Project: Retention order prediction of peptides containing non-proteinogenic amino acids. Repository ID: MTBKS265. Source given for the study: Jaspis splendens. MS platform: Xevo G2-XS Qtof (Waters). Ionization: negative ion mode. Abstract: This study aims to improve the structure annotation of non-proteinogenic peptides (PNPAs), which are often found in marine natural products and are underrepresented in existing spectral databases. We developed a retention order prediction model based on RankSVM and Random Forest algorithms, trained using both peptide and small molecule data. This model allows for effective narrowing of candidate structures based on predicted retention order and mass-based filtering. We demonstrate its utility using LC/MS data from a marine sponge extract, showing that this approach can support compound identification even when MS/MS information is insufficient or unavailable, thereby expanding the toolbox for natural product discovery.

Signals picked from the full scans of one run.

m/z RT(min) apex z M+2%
235.926 13.80 4.7e2 - -
91.001 13.80 5.6e2 - -
102.958 13.80 2.5e2 - -
125.876 13.80 2.4e2 - -
307.852 13.80 3.4e2 - -
187.943 13.80 2.8e2 - -
231.931 13.81 2.5e2 - -
235.931 13.81 5.0e2 - -
137.007 13.81 3.6e2 - -
136.907 13.81 3.1e2 - -
116.930 13.82 3.3e2 - -
307.857 13.82 3.7e2 - -
235.926 13.82 2.9e2 - -
145.927 13.83 2.9e2 - -
91.012 13.83 3.5e2 - -
96.960 13.84 2.7e2 - -
205.842 13.84 2.6e2 - -
102.953 13.84 5.6e2 - -
116.929 13.84 4.1e2 - -
90.999 13.84 3.4e2 - -
101.939 13.84 3.2e2 - -
190.929 13.84 4.1e2 - -
136.908 13.84 2.5e2 - -
145.938 13.85 2.5e2 - -
146.944 13.85 4.2e2 - -
145.932 13.85 5.1e2 - -
263.867 13.85 3.8e2 - -
195.809 13.85 3.2e2 - -
303.865 13.85 2.6e2 - -
205.848 13.86 2.5e2 - -
187.942 13.86 2.8e2 - -
101.942 13.86 3.7e2 - -
190.924 13.86 2.7e2 - -
197.807 13.87 4.1e2 - -
307.866 13.87 3.3e2 - -
116.928 13.87 3.1e2 - -
207.835 13.87 2.5e2 - -
190.928 13.88 4.2e2 - -
145.942 13.88 2.7e2 - -
235.924 13.89 3.5e2 - -
136.913 13.90 2.9e2 - -
137.009 13.90 4.5e2 - -
116.928 13.90 3.9e2 1 -
231.933 13.90 2.5e2 - -
125.874 13.90 3.4e2 - -
307.865 13.91 2.5e2 - -
235.928 13.91 4.4e2 1 -
195.811 13.91 3.4e2 - -
197.810 13.92 3.5e2 - -
235.923 13.93 3.9e2 - -
307.853 13.93 5.6e2 - -
145.930 13.93 6.2e2 - -
101.941 13.93 2.8e2 - -
190.928 13.94 3.5e2 - -
137.008 13.94 3.0e2 - -
352.857 13.94 2.6e2 - -
195.814 13.94 3.5e2 - -
187.944 13.94 3.0e2 - -
136.911 13.94 2.8e2 - -
307.856 13.95 3.5e2 1 -
116.926 13.95 3.1e2 - -
197.807 13.95 4.1e2 - -
235.928 13.95 5.9e2 - -
190.927 13.96 3.6e2 - -
187.941 13.97 2.9e2 - -
125.875 13.98 4.0e2 - -
145.930 13.98 6.0e2 - -
217.862 13.98 2.8e2 - -
136.911 13.98 2.5e2 - -
235.925 13.99 5.6e2 - -
102.945 14.00 4.1e2 - -
135.902 14.01 2.7e2 - -
102.952 14.01 4.7e2 - -
116.927 14.01 4.7e2 - -
197.805 14.01 3.2e2 - -
101.937 14.01 2.8e2 - -
101.941 14.01 5.9e2 - -
199.806 14.02 3.1e2 - -
307.852 14.02 3.6e2 - -
174.957 14.04 2.4e2 - -
136.911 14.05 2.8e2 - -
197.805 14.06 3.3e2 - -
235.925 14.06 5.5e2 - -
91.007 14.06 6.0e2 - -
180.900 14.06 2.8e2 - -
163.848 14.06 2.4e2 - -
235.929 14.06 4.2e2 - -
162.842 14.06 2.7e2 - -
125.873 14.07 2.9e2 - -
235.920 14.08 4.1e2 - -
102.954 14.08 5.1e2 - -
195.810 14.08 3.9e2 - -
146.943 14.08 3.0e2 - -
146.935 14.08 4.7e2 - -
307.862 14.09 4.0e2 - -
116.925 14.09 2.8e2 - -
101.940 14.10 3.0e2 - -
352.860 14.10 2.5e2 - -
116.929 14.10 5.8e2 - -
235.925 14.10 4.9e2 - -
217.863 14.11 2.7e2 - -
307.850 14.11 2.9e2 - -
125.870 14.11 2.8e2 - -
205.843 14.11 2.6e2 - -
199.809 14.11 2.9e2 - -
307.858 14.12 4.4e2 - -
235.921 14.12 4.2e2 - -
190.929 14.12 2.9e2 - -
195.807 14.12 3.0e2 - -
146.945 14.12 2.5e2 - -
199.804 14.12 2.4e2 - -
207.837 14.12 3.0e2 - -
145.928 14.13 4.6e2 - -
145.937 14.13 3.3e2 - -
101.948 14.13 2.5e2 - -
190.931 14.14 2.9e2 - -
125.872 14.14 2.8e2 - -
207.834 14.15 2.4e2 - -
307.856 14.16 3.3e2 - -
146.946 14.17 4.7e2 - -
102.953 14.17 3.7e2 - -
205.842 14.17 2.8e2 - -
125.870 14.18 2.7e2 - -
102.949 14.18 5.5e2 - -
307.853 14.18 2.9e2 - -
146.935 14.18 5.9e2 - -
352.851 14.18 2.6e2 - -
195.813 14.19 3.7e2 - -
235.926 14.20 5.9e2 - -
197.809 14.20 4.8e2 - -
207.833 14.20 2.7e2 - -
91.007 14.20 4.2e2 - -
195.816 14.21 3.0e2 - -
307.859 14.21 4.5e2 - -
235.930 14.21 5.6e2 - -
195.807 14.22 3.0e2 - -
197.817 14.22 2.9e2 - -
101.940 14.22 3.7e2 - -
102.953 14.22 3.4e2 - -
205.840 14.22 3.2e2 - -
197.806 14.23 4.9e2 - -
146.940 14.23 6.4e2 - -
125.872 14.23 3.9e2 - -
195.810 14.24 3.9e2 - -
190.935 14.24 3.1e2 - -
137.007 14.24 2.6e2 - -
207.838 14.25 2.5e2 - -
101.945 14.25 2.6e2 - -
197.808 14.26 5.9e2 - -
145.936 14.26 4.4e2 - -
190.926 14.27 3.1e2 - -
145.930 14.27 6.4e2 - -
101.938 14.28 2.5e2 - -
352.850 14.28 2.6e2 - -
125.875 14.28 2.8e2 - -
307.850 14.29 3.7e2 - -
125.870 14.29 2.5e2 - -
195.809 14.29 3.3e2 - -
101.940 14.30 4.1e2 - -
135.904 14.30 2.4e2 - -
307.862 14.30 2.9e2 - -
125.879 14.31 3.0e2 - -
197.807 14.31 3.9e2 - -
102.949 14.31 5.1e2 - -
235.922 14.31 4.3e2 - -
231.934 14.31 2.5e2 - -
125.871 14.31 3.6e2 - -
217.863 14.31 3.0e2 - -
101.943 14.32 2.7e2 - -
307.854 14.33 2.5e2 - -
145.930 14.33 6.4e2 - -
102.945 14.33 3.3e2 - -
101.940 14.33 4.5e2 - -
146.940 14.34 4.0e2 - -
197.813 14.34 3.1e2 - -
197.808 14.35 4.7e2 - -
146.937 14.35 4.4e2 - -
207.833 14.35 2.6e2 - -
125.876 14.35 3.4e2 - -
146.946 14.35 2.4e2 - -
197.805 14.36 3.4e2 - -
239.905 14.36 2.8e2 - -
205.845 14.36 3.6e2 - -
91.006 14.36 5.1e2 - -
146.937 14.37 4.6e2 - -
307.855 14.37 2.8e2 1 -
116.928 14.37 4.0e2 - -
190.928 14.37 2.4e2 - -
235.925 14.38 4.8e2 - -
199.802 14.38 2.4e2 - -
207.842 14.38 2.4e2 - -
352.853 14.39 4.6e2 - -
197.809 14.39 6.0e2 - -
102.953 14.40 2.9e2 - -
137.008 14.40 2.8e2 - -
235.923 14.40 3.3e2 - -
116.938 14.40 2.5e2 - -
102.949 14.41 6.3e2 - -
116.932 14.41 3.8e2 - -
101.944 14.41 5.3e2 - -
